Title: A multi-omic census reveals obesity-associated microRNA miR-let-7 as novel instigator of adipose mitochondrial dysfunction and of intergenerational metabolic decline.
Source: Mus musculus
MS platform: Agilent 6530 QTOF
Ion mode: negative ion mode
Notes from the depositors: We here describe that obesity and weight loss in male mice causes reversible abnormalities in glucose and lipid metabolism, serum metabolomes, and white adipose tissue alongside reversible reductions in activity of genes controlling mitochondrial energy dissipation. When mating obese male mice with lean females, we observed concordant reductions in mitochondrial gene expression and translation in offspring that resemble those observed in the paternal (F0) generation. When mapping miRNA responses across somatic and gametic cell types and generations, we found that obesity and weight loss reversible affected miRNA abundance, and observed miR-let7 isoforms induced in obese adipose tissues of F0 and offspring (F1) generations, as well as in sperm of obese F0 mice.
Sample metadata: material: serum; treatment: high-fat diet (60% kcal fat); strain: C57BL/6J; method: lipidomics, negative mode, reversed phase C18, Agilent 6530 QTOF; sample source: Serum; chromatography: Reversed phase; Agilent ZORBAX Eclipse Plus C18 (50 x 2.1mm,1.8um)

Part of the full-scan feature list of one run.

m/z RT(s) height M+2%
283.030 346 2.0e3 -
511.350 346 1.8e3 -
1003.601 347 2.3e3 -
822.564 347 2.2e3 -
788.618 347 1.8e3 -
791.541 347 1.5e3 -
789.527 348 1.2e3 -
860.596 348 1.1e3 39
821.572 348 2.0e3 -
172.034 348 1.9e3 -
849.600 348 1.2e3 -
639.565 348 1.1e3 -
653.467 349 1.9e3 -
292.036 350 2.0e3 -
236.973 350 1.9e3 -
449.150 350 1.4e3 -
644.528 351 2.4e3 20
309.180 351 1.5e3 -
812.624 351 2.7e3 28
946.580 351 1.6e3 -
975.614 352 2.7e3 -
929.627 352 2.6e3 20
878.598 352 2.4e3 -
135.030 352 1.9e3 -
884.602 352 1.1e3 -
726.540 352 2.7e3 -
753.604 352 1.7e3 -
176.057 352 1.1e3 -
884.614 352 1.1e3 -
882.604 353 1.1e3 -
128.035 353 1.1e3 -
529.460 353 1.5e3 -
160.061 353 1.2e3 -
924.593 354 1.6e3 -
1027.600 355 1.8e3 -
186.039 355 1.4e3 -
802.613 355 1.3e3 -
156.028 355 1.2e3 -
297.086 356 1.2e3 -
547.436 356 3.1e3 -
284.267 356 1.2e3 -
1026.597 357 3.1e3 -
832.582 357 1.8e3 -
269.247 357 1.4e3 -
822.591 357 1.1e3 -
752.578 357 1.7e3 -
171.134 357 1.5e3 -
203.031 357 1.4e3 -
221.009 357 1.1e3 -
489.392 358 2.5e3 -
277.187 358 1.8e3 -
352.210 358 1.8e3 -
831.555 358 1.1e3 -
773.627 358 2.1e3 -
918.621 359 2.3e3 -
195.085 359 1.4e3 -
740.602 359 1.8e3 -
778.618 359 1.8e3 -
838.639 359 1.7e3 -
1114.614 359 1.6e3 -
1009.618 360 1.4e3 -
743.835 360 1.1e3 -
269.089 360 1.8e3 -
800.623 360 1.7e3 -
150.999 360 1.6e3 -
1108.599 360 1.5e3 -
116.972 360 1.1e3 -
976.625 361 2.6e3 28
906.550 361 2.5e3 30
365.032 361 1.1e3 -
902.600 361 2.5e3 -
369.300 361 2.4e3 -
988.552 361 1.5e3 58
219.004 361 1.4e3 -
584.523 361 1.2e3 -
217.122 362 2.1e3 -
925.651 362 1.8e3 -
622.540 362 1.8e3 -
652.514 362 1.5e3 -
577.451 362 1.2e3 -
538.519 362 2.2e3 -
269.094 362 1.7e3 -
792.855 362 1.2e3 -
983.014 362 1.2e3 -
984.610 362 1.1e3 -
563.436 363 3.2e3 -
628.550 363 2.2e3 -
760.528 363 2.0e3 -
878.562 363 1.9e3 -
637.468 363 1.7e3 -
874.585 363 1.6e3 -
520.910 363 1.2e3 -
770.592 363 2.1e3 -
1012.555 364 2.5e3 31
770.585 364 1.9e3 -
1006.535 364 1.5e3 -
1190.753 364 1.5e3 -
696.544 364 1.1e3 -
1028.610 365 2.7e3 -
736.528 365 1.7e3 -
212.096 365 1.3e3 -
297.083 365 1.1e3 -
931.551 365 2.5e3 -
277.187 365 1.9e3 -
393.373 365 1.3e3 -
796.584 366 3.0e3 -
1116.631 366 2.2e3 27
225.005 366 1.8e3 -
1189.752 366 1.5e3 -
856.609 366 1.5e3 -
1110.615 366 1.5e3 -
450.364 366 1.1e3 -
924.588 366 1.7e3 -
269.246 366 1.5e3 -
511.347 366 1.5e3 -
254.221 366 1.1e3 -
300.010 367 1.8e3 -
284.268 367 1.5e3 -
782.534 367 1.2e3 -
855.627 367 1.2e3 -
1192.618 367 1.2e3 -
101.020 367 1.1e3 -
297.246 367 1.1e3 -
352.213 367 2.1e3 -
101.003 367 1.8e3 -
798.632 367 1.6e3 -
195.084 367 1.6e3 -
363.251 368 1.7e3 -
335.032 368 1.2e3 -
840.577 368 1.2e3 -
610.539 369 2.4e3 -
113.072 369 1.9e3 -
287.994 369 1.8e3 -
209.005 369 1.5e3 -
702.542 369 2.2e3 -
565.446 369 2.2e3 -
223.140 369 1.8e3 -
927.625 369 1.7e3 -
824.555 369 1.7e3 -
940.626 369 1.4e3 -
276.993 369 1.4e3 -
925.662 370 1.9e3 -
221.004 370 1.5e3 -
365.265 370 1.4e3 -
212.099 370 1.4e3 -
874.590 370 1.2e3 -
925.648 371 2.1e3 -
772.577 371 3.0e3 -
793.556 371 2.6e3 -
292.034 371 1.4e3 -
931.627 371 1.3e3 -
1169.622 371 1.1e3 -
900.601 372 1.9e3 -
832.592 372 1.7e3 -
203.029 372 1.7e3 -
595.542 372 1.4e3 -
335.217 372 1.4e3 -
718.539 372 1.2e3 -
155.001 372 2.3e3 -
906.624 372 2.1e3 -
876.621 372 2.0e3 -
977.630 372 1.3e3 -
202.037 372 1.1e3 -
822.584 373 2.2e3 -
309.178 373 1.8e3 -
171.133 373 1.7e3 -
269.244 373 1.6e3 -
850.600 373 1.7e3 -
335.218 373 1.7e3 -
475.210 373 1.6e3 -
1004.612 374 2.7e3 27
832.608 374 1.9e3 -
1086.614 374 1.7e3 29
907.631 374 1.3e3 -
772.587 374 3.1e3 -
852.614 374 1.7e3 -
824.569 374 1.3e3 -
212.098 374 1.3e3 -
369.302 374 1.2e3 -
804.629 374 1.2e3 -
969.610 375 2.5e3 -
172.031 375 2.0e3 -
294.182 375 1.5e3 -
219.005 375 1.4e3 -
1174.633 375 1.3e3 -
142.119 375 1.1e3 -
197.049 375 2.3e3 -
850.588 375 1.5e3 -
964.626 375 1.3e3 -
952.646 376 3.1e3 -
951.670 376 3.1e3 -
769.561 376 2.9e3 -
1092.631 376 2.5e3 33
321.001 376 1.2e3 -
830.628 376 2.3e3 -
283.032 376 2.2e3 -
225.009 376 1.7e3 -
1168.616 376 1.4e3 -
253.032 376 1.7e3 -
880.642 376 1.4e3 -
